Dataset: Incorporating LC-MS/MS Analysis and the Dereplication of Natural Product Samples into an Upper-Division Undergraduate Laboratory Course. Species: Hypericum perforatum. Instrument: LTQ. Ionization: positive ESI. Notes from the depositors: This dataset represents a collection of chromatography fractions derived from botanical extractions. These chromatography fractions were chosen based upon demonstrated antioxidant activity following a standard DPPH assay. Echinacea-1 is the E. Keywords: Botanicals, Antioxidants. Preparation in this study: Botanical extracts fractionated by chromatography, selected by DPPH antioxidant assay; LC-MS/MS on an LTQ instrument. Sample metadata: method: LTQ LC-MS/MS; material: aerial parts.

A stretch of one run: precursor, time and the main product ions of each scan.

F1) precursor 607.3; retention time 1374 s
589.4|1.00
588.4|0.45
571.4|0.34
563.5|0.26
552.5|0.15
549.4|0.43
547.3|0.60
533.4|0.20
520.6|0.15
505.4|0.17
493.4|0.17
463.5|0.25
449.2|0.19
435.0|0.15
421.3|0.15
409.3|0.17
405.3|0.18
393.3|0.16
391.3|0.14
363.0|0.14
293.3|0.13
193.0|0.14

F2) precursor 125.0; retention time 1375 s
124.9|0.18
107.0|1.00
96.9|0.68
82.9|0.16
80.9|0.06
78.9|0.05
68.8|0.04
67.0|0.02
56.9|0.02
54.7|0.01

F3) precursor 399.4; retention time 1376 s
399.4|1.00
397.4|0.52
384.4|0.17
381.3|1.00
371.4|0.06
311.1|0.18
299.3|0.06
283.2|0.08
269.3|0.10
255.2|0.12
253.3|0.06
227.0|0.07
203.1|0.08
201.2|0.07
188.1|0.06
187.0|0.07
174.1|0.08
173.1|0.20
171.1|0.08
161.1|0.09
156.9|0.06
147.1|0.06

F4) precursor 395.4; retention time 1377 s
377.2|0.38
313.3|0.23
311.3|0.20
297.3|0.52
287.3|0.21
283.3|0.40
269.2|0.31
255.1|1.00
247.2|0.26
241.1|0.67
227.1|0.37
213.0|0.36
201.1|0.50
199.1|0.48
187.1|0.43
185.0|0.24
172.9|0.54
161.0|0.29
158.9|0.92
147.0|0.55
145.0|0.82
133.0|0.29

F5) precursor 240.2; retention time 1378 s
240.3|0.64
223.0|0.05
222.1|0.31
213.8|0.06
212.1|0.08
204.2|0.04
199.0|0.08
198.2|0.04
193.9|0.05
183.1|0.91
182.4|0.16
181.1|0.04
165.1|0.15
158.2|0.06
138.0|0.04
122.9|0.24
108.9|1.00
96.9|0.07
94.8|0.70
85.0|0.08
82.9|0.20
80.8|0.14

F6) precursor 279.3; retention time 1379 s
261.1|1.00
243.2|0.71
238.0|0.40
237.3|0.22
223.2|0.20
221.1|0.23
219.2|0.12
209.1|0.23
195.1|0.21
191.0|0.15
187.0|0.17
179.1|0.12
177.0|0.21
173.0|0.26
165.0|0.17
163.0|0.16
151.1|0.18
149.0|0.11
136.9|0.15
122.9|0.25
109.0|0.24
94.8|0.23

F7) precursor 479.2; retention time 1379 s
461.5|1.00
460.9|0.44
443.2|0.23
435.4|0.12
433.3|0.24
425.2|0.11
421.3|0.62
419.3|0.84
417.3|0.30
405.3|0.26
396.1|0.13
391.3|0.37
365.3|0.14
359.0|0.12
349.1|0.19
321.3|0.14
307.2|0.20
303.1|0.11
293.2|0.14
277.1|0.15
265.1|0.13
249.1|0.15

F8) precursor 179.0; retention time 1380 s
179.0|0.07
163.1|0.01
161.0|0.77
155.7|0.02
150.9|0.17
137.9|0.35
136.9|1.00
135.0|0.06
133.1|0.12
123.0|0.22
121.0|0.19
118.9|0.11
108.9|0.11
106.9|0.09
105.0|0.02
97.0|0.02
94.9|0.07
92.8|0.02
91.0|0.01
82.8|0.01
81.0|0.01
56.9|0.01

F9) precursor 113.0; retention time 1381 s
112.9|0.34
107.9|0.02
101.4|0.09
100.7|0.08
97.8|0.01
94.9|0.99
92.5|1.00
91.7|0.35
84.9|0.70
84.3|0.10
82.9|0.08
80.8|0.01
70.9|0.19
66.9|0.31
64.9|0.07
56.8|0.12

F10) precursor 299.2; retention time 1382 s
282.3|0.75
281.2|1.00
271.1|0.19
268.3|0.88
267.6|0.14
263.1|0.12
256.7|0.12
255.5|0.11
254.1|0.59
253.3|0.31
245.1|0.10
238.0|0.40
224.9|0.15
223.2|0.10
211.0|0.09
201.1|0.14
185.0|0.11
175.1|0.09
122.9|0.11
116.9|0.12
100.0|0.12
99.0|0.52

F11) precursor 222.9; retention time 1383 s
223.2|0.05
206.9|0.10
205.1|1.00
204.4|0.19
195.1|0.08
187.1|0.60
181.2|0.08
177.0|0.20
167.0|0.05
165.1|0.19
163.1|0.19
160.9|0.12
149.0|0.10
146.9|0.64
141.1|0.06
127.1|0.05
125.0|0.05
122.9|0.16
120.9|0.06
111.0|0.06
109.0|0.08
94.9|0.08

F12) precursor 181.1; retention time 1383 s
181.1|0.02
162.9|1.00
153.0|0.06
145.0|0.05
139.9|0.05
138.9|0.22
137.0|0.08
135.0|0.15
125.0|0.11
123.0|0.44
122.4|0.02
121.0|0.16
116.9|0.01
111.0|0.09
109.0|0.10
106.9|0.08
97.0|0.04
94.9|0.05
93.0|0.02
84.8|0.02
83.0|0.02
80.8|0.02

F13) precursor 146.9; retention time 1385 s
146.9|0.10
128.9|0.02
118.9|0.30
105.8|1.00
105.1|0.23
90.9|0.03

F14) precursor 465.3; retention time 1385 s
447.3|1.00
445.4|0.04
437.4|0.05
429.3|0.14
421.3|0.02
419.4|0.15
411.4|0.03
407.3|0.12
405.3|0.16
403.3|0.04
401.5|0.07
391.5|0.04
377.3|0.05
365.4|0.03
363.3|0.03
321.0|0.04
317.1|0.03
307.2|0.03
293.2|0.03
277.0|0.02
265.3|0.02
177.0|0.08

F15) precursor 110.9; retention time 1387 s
111.0|0.06
99.3|0.10
92.9|0.05
90.3|1.00
82.9|0.07
68.8|0.14

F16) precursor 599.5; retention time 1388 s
581.5|0.08
558.1|0.02
555.5|0.02
553.5|0.02
539.5|0.04
538.6|0.02
537.3|0.16
483.2|0.02
455.3|0.02
413.2|1.00
409.2|0.02
395.2|0.81
377.4|0.02
355.0|0.03
353.1|0.03
351.3|0.04
335.4|0.02
333.2|0.02
311.2|0.02
297.1|0.02
227.1|0.12
209.2|0.06

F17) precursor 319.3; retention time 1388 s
319.4|0.09
302.3|0.10
301.2|1.00
291.1|0.14
283.1|0.24
277.2|0.11
273.2|0.17
261.0|0.45
259.2|0.11
258.2|0.11
257.1|0.12
255.1|0.24
227.0|0.10
218.9|0.12
207.2|0.12
203.1|0.10
188.0|0.12
177.2|0.10
165.1|0.09
139.0|0.09
137.0|0.10
122.9|0.13

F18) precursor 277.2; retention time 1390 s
259.2|0.57
249.0|0.07
241.2|0.19
236.1|0.82
235.1|1.00
231.1|0.25
221.0|0.32
219.0|0.17
217.1|0.12
207.2|0.07
193.1|0.07
189.0|0.11
179.1|0.06
176.9|0.07
175.1|0.06
163.1|0.07
161.1|0.11
150.9|0.05
148.9|0.07
135.0|0.10
123.0|0.07
121.0|0.06

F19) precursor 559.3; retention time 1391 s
541.5|1.00
540.9|0.64
524.5|0.10
523.3|0.15
515.5|0.16
501.6|0.14
499.3|0.11
487.3|0.13
485.2|0.12
471.4|0.21
457.6|0.12
435.4|0.11
429.3|0.11
409.5|0.22
401.2|0.14
355.1|0.34
337.5|0.20
326.9|0.11
313.2|0.12
251.0|0.11
186.8|0.33
169.0|0.33

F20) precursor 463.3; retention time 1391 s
445.4|1.00
435.4|0.02
427.4|0.19
417.4|0.11
409.4|0.02
403.4|0.05
399.4|0.11
385.5|0.03
177.0|0.10

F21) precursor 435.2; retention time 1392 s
417.3|1.00
399.3|0.04
392.3|0.04
391.4|0.05
389.3|0.07
379.3|0.05
377.3|0.43
375.2|0.29
373.3|0.10
361.3|0.04
359.3|0.05
351.3|0.04
347.4|0.27
335.2|0.07
333.1|0.10
321.3|0.05
307.2|0.05
293.2|0.06
291.2|0.05
279.1|0.05
277.2|0.07
263.1|0.04

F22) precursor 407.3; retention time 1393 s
407.2|0.11
389.3|1.00
379.2|0.05
371.2|0.15
363.2|0.14
361.2|0.09
349.2|0.37
347.3|0.23
345.0|0.12
331.2|0.05
319.2|0.31
307.2|0.05
305.2|0.10
293.1|0.07
291.3|0.07
289.1|0.07
277.1|0.07
263.1|0.06
249.2|0.05
237.1|0.05
181.0|0.05
177.2|0.05

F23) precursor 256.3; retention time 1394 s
256.2|0.13
242.1|0.19
238.2|1.00
228.0|0.10
227.1|0.11
226.1|0.08
215.0|0.10
214.0|0.08
212.0|0.06
200.0|0.11
189.8|0.06
186.0|0.08
172.2|0.09
158.1|0.06
144.0|0.05
138.7|0.09
137.0|0.34
130.1|0.08
120.9|0.05
115.9|0.11
101.9|0.31
87.9|0.35

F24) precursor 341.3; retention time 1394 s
341.4|0.12
323.1|1.00
309.2|0.11
305.1|0.17
295.2|0.17
285.4|0.15
283.2|0.12
280.2|0.38
279.1|0.10
267.1|0.20
254.7|0.09
253.0|0.13
239.1|0.14
235.2|0.16
223.2|0.10
211.0|0.12
208.9|0.42
197.1|0.15
182.9|0.12
136.9|0.18
135.0|0.09
121.0|0.14

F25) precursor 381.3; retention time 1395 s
363.2|1.00
335.2|0.11
323.1|0.39
321.3|0.48
319.4|0.13
311.4|0.10
307.2|0.30
297.2|0.18
293.1|0.30
283.1|0.12
279.3|0.25
269.2|0.11
255.1|0.21
251.0|0.14
241.1|0.19
235.2|0.16
227.1|0.11
209.1|0.22
192.9|0.11
185.0|0.16
159.0|0.36
147.1|0.10

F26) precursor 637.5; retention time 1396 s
620.6|0.08
619.4|0.56
591.5|0.08
581.2|1.00
579.3|0.23
577.3|0.30
575.6|0.12
563.5|0.13
549.4|0.16
525.4|0.11
515.2|0.09
507.3|0.13
493.4|0.10
437.3|0.12
421.3|0.12
405.3|0.16
397.6|0.09
391.4|0.10
365.7|0.09
309.2|0.09
307.1|0.09
253.2|0.09

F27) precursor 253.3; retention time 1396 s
235.1|1.00
225.1|0.08
217.1|0.49
211.3|0.13
207.1|0.17
197.1|0.14
196.0|0.05
195.0|0.21
193.0|0.13
182.9|0.05
179.0|0.15
177.0|0.06
165.0|0.12
161.0|0.07
157.0|0.05
136.8|0.13
135.2|0.08
125.1|0.07
122.9|0.15
121.0|0.07
108.8|0.07
97.1|0.06

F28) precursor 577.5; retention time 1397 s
577.5|1.00
560.5|0.02
559.4|0.12
541.3|0.02
533.4|0.03
531.4|0.02
519.4|0.05
517.4|0.05
515.4|0.02
489.5|0.01
488.6|0.01
475.5|0.02
463.2|0.01
461.2|0.01
445.4|0.01
433.4|0.01
431.3|0.02
419.4|0.01
417.2|0.01
391.3|0.01
297.0|0.01
291.2|0.01

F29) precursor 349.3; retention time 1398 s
349.3|0.41
331.2|1.00
313.3|0.19
305.2|0.08
303.2|0.08
292.7|0.06
291.2|0.46
290.2|0.08
289.2|0.34
288.4|0.09
287.1|0.06
279.0|0.07
273.1|0.05
261.2|0.19
236.8|0.06
235.1|0.06
205.3|0.06
193.0|0.05
189.1|0.08
172.9|0.05
148.9|0.11
123.1|0.07

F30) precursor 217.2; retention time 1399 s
217.0|0.17
199.1|0.96
189.0|1.00
177.1|0.11
175.0|0.78
174.2|0.16
173.1|0.32
171.1|0.10
170.5|0.08
161.1|0.86
158.9|0.61
157.0|0.27
147.0|0.46
135.1|0.33
133.0|0.47
129.1|0.07
123.0|0.19
121.0|0.15
118.9|0.09
108.9|0.13
107.0|0.11
94.9|0.14

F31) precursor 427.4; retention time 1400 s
427.4|0.08
409.2|1.00
399.3|0.29
391.5|0.13
385.4|0.15
383.3|0.13
381.5|0.14
371.3|0.07
367.1|0.09
357.4|0.11
339.3|0.09
315.2|0.09
313.2|0.07
255.1|0.10
231.2|0.13
217.1|0.12
209.0|0.12
203.0|0.07
189.0|0.07
187.1|0.09
185.0|0.09
177.0|0.12

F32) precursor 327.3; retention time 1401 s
327.2|0.09
309.1|1.00
299.2|0.15
291.1|0.17
285.3|0.15
284.6|0.10
282.3|0.29
281.2|0.15
271.2|0.14
267.2|0.19
266.0|0.37
253.1|0.14
245.2|0.10
243.1|0.11
235.1|0.19
229.1|0.12
217.2|0.17
196.9|0.20
181.0|0.09
136.9|0.16
133.0|0.14
98.9|0.17

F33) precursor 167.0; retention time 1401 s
167.1|0.06
149.0|1.00
141.0|0.03
139.1|0.25
135.0|0.01
125.8|0.09
124.9|0.21
122.8|0.35
121.0|0.26
110.9|0.19
108.9|0.29
106.9|0.16
104.9|0.01
97.0|0.04
94.9|0.44
92.9|0.04
85.0|0.02
83.0|0.01
80.9|0.01
78.8|0.01

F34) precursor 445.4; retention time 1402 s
428.4|0.05
427.3|0.57
417.5|0.10
409.5|0.07
403.4|0.43
399.4|0.23
389.4|0.09
385.4|0.06
375.2|0.08
361.4|0.07
347.3|0.09
333.3|0.09
319.3|0.09
307.3|0.09
305.3|0.08
289.3|0.07
231.1|0.05
203.1|0.05
193.0|0.05
179.0|0.09
177.0|1.00
165.0|0.04

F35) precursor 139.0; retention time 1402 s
138.9|0.18
120.8|1.00
110.8|0.24
106.7|0.01
97.9|0.07
96.9|0.47
96.2|0.05
95.0|0.23
92.8|0.08
82.8|0.02
80.9|0.04
68.9|0.06
56.9|0.01

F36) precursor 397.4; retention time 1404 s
397.3|0.43
379.3|0.92
315.3|0.42
301.3|0.26
299.4|0.27
287.3|0.39
285.2|0.45
261.1|0.57
257.2|0.80
243.2|1.00
229.0|0.35
217.2|0.26
215.0|0.42
203.1|0.67
201.2|0.30
189.0|0.52
174.9|0.46
163.1|0.30
161.1|0.65
149.0|0.35
147.0|0.51
135.0|0.37

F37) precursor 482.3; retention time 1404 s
482.3|0.46
465.3|0.19
464.3|1.00
446.5|0.34
440.7|0.13
436.4|0.17
424.1|0.49
422.3|0.48
408.4|0.22
395.2|0.14
394.3|0.35
381.5|0.12
364.1|0.16
353.2|0.13
334.3|0.14
324.1|0.27
308.3|0.15
284.2|0.14
280.2|0.14
272.3|0.12
266.0|0.21
183.9|0.32

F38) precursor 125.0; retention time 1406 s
125.0|0.13
107.0|1.00
97.0|0.75
95.8|0.01
84.8|0.01
82.9|0.17
80.9|0.09
78.8|0.02
68.9|0.11
57.0|0.02
54.8|0.01

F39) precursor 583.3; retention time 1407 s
583.2|0.41
573.8|0.35
565.6|0.65
564.8|0.63
551.2|0.40
547.5|0.27
525.3|0.39
523.4|1.00
522.7|0.28
465.3|0.35
453.2|0.35
451.5|0.49
437.3|0.54
435.3|0.37
427.2|0.27
411.4|0.37
395.2|0.31
393.2|0.34
339.3|0.40
311.0|0.29
293.2|0.55
291.2|0.25

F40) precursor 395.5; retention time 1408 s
395.4|0.35
377.2|0.62
299.2|0.29
297.3|0.53
287.4|0.27
283.2|0.63
269.0|0.32
255.2|0.93
247.2|0.37
241.2|1.00
227.0|0.43
213.1|0.61
201.0|0.30
199.0|0.65
187.1|0.54
185.1|0.28
173.0|0.52
161.1|0.32
159.0|0.96
147.1|0.49
145.0|0.63
132.9|0.35

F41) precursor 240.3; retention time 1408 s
240.2|0.60
223.2|0.04
222.2|0.22
212.0|0.07
204.0|0.03
199.0|0.11
197.9|0.05
194.2|0.04
183.9|0.08
183.0|0.76
181.9|0.06
180.9|0.03
180.0|0.08
165.0|0.07
123.0|0.23
120.8|0.04
108.8|1.00
97.0|0.06
94.9|0.61
84.8|0.05
82.9|0.20
80.8|0.14

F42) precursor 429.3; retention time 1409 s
411.4|1.00
410.7|0.07
399.2|0.06
393.3|0.35
385.4|0.04
383.3|0.11
381.3|0.04
371.4|0.10
368.4|0.08
355.2|0.07
341.0|0.11
327.1|0.05
313.3|0.08
309.4|0.05
285.3|0.05
275.2|0.10
257.0|0.05
253.1|0.07
251.2|0.05
199.2|0.05
165.0|0.10
156.9|0.05

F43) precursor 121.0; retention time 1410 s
121.0|0.23
104.9|0.23
102.9|0.02
92.9|1.00
90.9|0.01
78.9|0.18

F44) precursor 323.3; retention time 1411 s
305.2|1.00
287.1|0.10
282.1|0.05
281.3|0.09
277.0|0.13
265.2|0.36
264.1|0.05
263.1|0.24
262.1|0.11
261.1|0.07
251.1|0.06
249.2|0.15
235.1|0.14
223.2|0.10
221.1|0.07
209.1|0.09
207.2|0.08
193.0|0.17
181.1|0.07
166.0|0.05
137.0|0.07
123.0|0.07

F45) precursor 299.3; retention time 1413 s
282.2|0.24
281.2|0.64
271.1|0.13
268.2|1.00
263.2|0.08
258.1|0.08
257.0|0.05
256.0|0.12
254.2|0.49
253.1|0.19
243.1|0.05
240.9|0.08
239.2|0.07
238.0|0.29
222.9|0.08
211.0|0.12
187.1|0.06
183.0|0.10
138.9|0.05
122.9|0.05
109.0|0.06
98.8|0.30

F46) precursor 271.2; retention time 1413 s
271.2|0.07
256.2|0.08
254.2|0.32
253.1|0.54
243.1|0.34
240.2|1.00
235.1|0.03
230.1|0.04
229.0|0.06
225.1|0.03
215.1|0.03
213.2|0.03
211.1|0.05
209.9|0.03
201.1|0.10
197.0|0.03
182.8|0.03
173.0|0.05
170.9|0.04
167.1|0.03
165.1|0.02
137.0|0.03

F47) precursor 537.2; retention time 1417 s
537.4|0.34
519.2|0.68
518.6|0.27
491.2|0.35
479.2|0.36
477.5|0.60
463.3|0.26
449.4|0.36
435.2|0.30
425.2|0.30
421.4|0.15
391.1|0.17
363.1|0.17
349.3|0.37
323.2|0.19
319.0|0.15
309.1|0.29
299.0|0.23
293.2|0.29
291.2|0.18
282.3|0.38
281.3|1.00

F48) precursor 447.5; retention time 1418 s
447.4|0.21
439.3|0.22
430.3|0.16
429.4|1.00
411.3|0.12
407.1|0.44
405.2|0.33
403.4|0.10
401.4|0.30
389.3|0.43
387.2|0.28
363.4|0.11
359.3|0.21
335.4|0.12
329.2|0.12
328.4|0.12
321.4|0.10
277.2|0.11
179.0|0.19
178.1|0.31
177.1|0.39
174.9|0.14

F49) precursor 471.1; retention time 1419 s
453.1|0.38
424.8|0.19
411.4|0.11
397.2|0.17
393.2|0.13
383.1|0.14
371.3|0.14
364.3|0.17
341.1|0.26
325.2|0.15
320.6|0.13
311.1|0.19
295.3|0.15
281.1|0.17
280.3|0.14
269.2|0.14
267.9|1.00
265.1|0.24
229.6|0.13
222.9|0.14
208.9|0.23
172.0|0.84

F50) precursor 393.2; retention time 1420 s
393.2|0.43
375.3|1.00
357.3|0.20
347.2|0.14
335.3|0.67
334.4|0.15
333.3|0.34
331.3|0.15
319.2|0.29
317.3|0.08
305.2|0.40
295.2|0.16
293.1|0.12
291.1|0.13
281.2|0.11
279.2|0.08
265.3|0.17
253.2|0.15
239.1|0.09
195.9|0.08
187.2|0.09
159.1|0.18

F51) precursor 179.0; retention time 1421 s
178.9|0.06
161.0|0.72
155.8|0.01
150.9|0.27
146.9|0.01
143.0|0.01
137.8|0.28
136.9|1.00
134.9|0.04
133.0|0.12
123.0|0.21
121.0|0.25
119.0|0.08
108.9|0.11
106.8|0.04
104.9|0.03
96.6|0.01
94.9|0.08
80.6|0.02

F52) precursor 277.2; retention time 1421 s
259.2|0.38
249.1|0.12
241.1|0.06
236.1|0.63
235.1|1.00
233.1|0.04
231.3|0.10
221.1|0.10
219.0|0.08
217.2|0.08
207.1|0.04
203.1|0.07
199.0|0.04
193.1|0.05
189.0|0.15
187.1|0.04
175.0|0.04
163.1|0.04
160.9|0.06
149.1|0.06
134.9|0.04
122.9|0.07

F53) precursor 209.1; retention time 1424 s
209.1|0.19
193.0|0.15
191.0|1.00
181.0|0.13
172.9|0.16
167.9|0.58
167.0|0.34
163.0|0.21
153.0|0.23
151.0|0.20
149.0|0.18
147.1|0.08
134.9|0.29
133.0|0.07
125.0|0.10
123.0|0.06
121.0|0.11
112.8|0.10
111.0|0.07
109.0|0.09
106.9|0.15
94.8|0.06

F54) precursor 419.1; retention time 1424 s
401.2|1.00
383.4|0.17
375.4|0.08
373.3|0.14
363.3|0.09
361.2|0.34
359.3|0.26
358.5|0.11
357.2|0.14
347.3|0.10
331.3|0.25
329.2|0.08
319.1|0.08
317.2|0.09
307.1|0.08
293.2|0.16
289.2|0.07
277.2|0.10
263.1|0.09
248.9|0.08
152.9|0.07
151.0|0.09

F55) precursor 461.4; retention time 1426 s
443.3|1.00
423.4|0.05
419.4|0.07
417.4|0.13
415.2|0.12
403.4|0.26
401.2|0.06
399.4|0.06
387.3|0.10
375.5|0.07
373.2|0.07
359.3|0.06
349.3|0.05
329.1|0.07
307.3|0.06
289.0|0.05
255.0|0.05
249.0|0.05
221.1|0.05
210.0|0.05
209.1|0.05
175.1|0.07

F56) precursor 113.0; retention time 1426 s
112.9|0.22
101.8|0.01
101.0|0.09
97.9|0.03
94.8|0.92
92.9|0.26
92.0|1.00
84.9|0.58
84.3|0.04
83.0|0.13
80.9|0.02
70.8|0.25
68.8|0.04
66.9|0.28
64.8|0.04
56.6|0.03

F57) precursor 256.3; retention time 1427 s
256.3|0.16
242.2|0.32
239.0|0.05
238.1|1.00
228.0|0.07
227.1|0.14
214.5|0.22
200.1|0.06
197.9|0.06
196.0|0.18
186.3|0.07
181.1|0.05
176.2|0.07
171.5|0.07
158.7|0.06
158.0|0.07
137.0|0.26
116.0|0.15
102.0|0.40
97.0|0.06
94.9|0.07
87.9|0.39

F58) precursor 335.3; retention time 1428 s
335.2|0.10
317.1|1.00
307.3|0.15
299.1|0.12
293.5|0.08
291.3|0.09
289.3|0.18
277.2|0.57
276.4|0.10
275.3|0.30
274.2|0.20
273.1|0.16
247.2|0.18
228.9|0.11
217.1|0.13
195.0|0.69
191.1|0.10
181.0|0.10
179.1|0.12
176.9|0.12
133.0|0.13
122.8|0.08

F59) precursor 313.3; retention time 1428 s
295.1|0.56
285.2|0.11
282.2|0.30
277.0|0.07
272.1|0.09
271.0|0.07
268.2|1.00
257.2|0.10
256.4|0.05
255.1|0.28
253.0|0.08
252.2|0.32
251.1|0.09
239.0|0.08
211.1|0.07
197.1|0.13
195.0|0.15
185.2|0.06
182.9|0.10
181.0|0.26
123.0|0.08
117.1|0.10

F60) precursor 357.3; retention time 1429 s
357.3|0.44
340.8|0.05
339.3|0.63
327.4|0.04
321.2|0.05
297.2|0.09
296.3|1.00
283.2|0.18
280.9|0.05
275.2|0.05
269.2|0.11
268.4|0.05
267.1|0.05
265.2|0.10
247.3|0.10
225.3|0.10
218.9|0.04
209.0|0.08
199.0|0.06
177.1|0.05
175.2|0.04
120.9|0.05

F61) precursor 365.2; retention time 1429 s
347.3|1.00
337.4|0.05
333.2|0.06
329.3|0.14
323.1|0.12
321.4|0.07
319.1|0.14
307.2|0.33
305.2|0.25
304.4|0.11
303.2|0.08
291.2|0.14
277.1|0.16
265.1|0.13
251.2|0.08
249.2|0.09
243.1|0.42
237.2|0.10
219.1|0.08
209.2|0.10
191.2|0.05
183.2|0.06

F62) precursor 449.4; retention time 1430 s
449.3|0.35
431.4|1.00
430.8|0.06
413.3|0.17
408.0|0.24
405.2|0.10
403.3|0.14
393.2|0.15
391.2|0.67
389.3|0.32
387.4|0.15
385.2|0.06
377.1|0.08
375.2|0.06
361.3|0.22
345.2|0.06
337.2|0.57
335.2|0.07
333.1|0.15
321.3|0.07
319.1|0.14
199.1|0.13

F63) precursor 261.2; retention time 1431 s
261.1|0.55
247.1|0.13
243.0|1.00
232.9|0.16
227.0|0.08
225.1|0.09
220.0|0.12
219.0|0.11
206.0|0.19
204.9|0.17
203.0|0.42
201.1|0.21
200.0|0.26
191.2|0.07
188.9|0.08
177.0|0.08
173.1|0.14
163.0|0.10
159.0|0.09
149.0|0.09
123.1|0.07
120.9|0.07
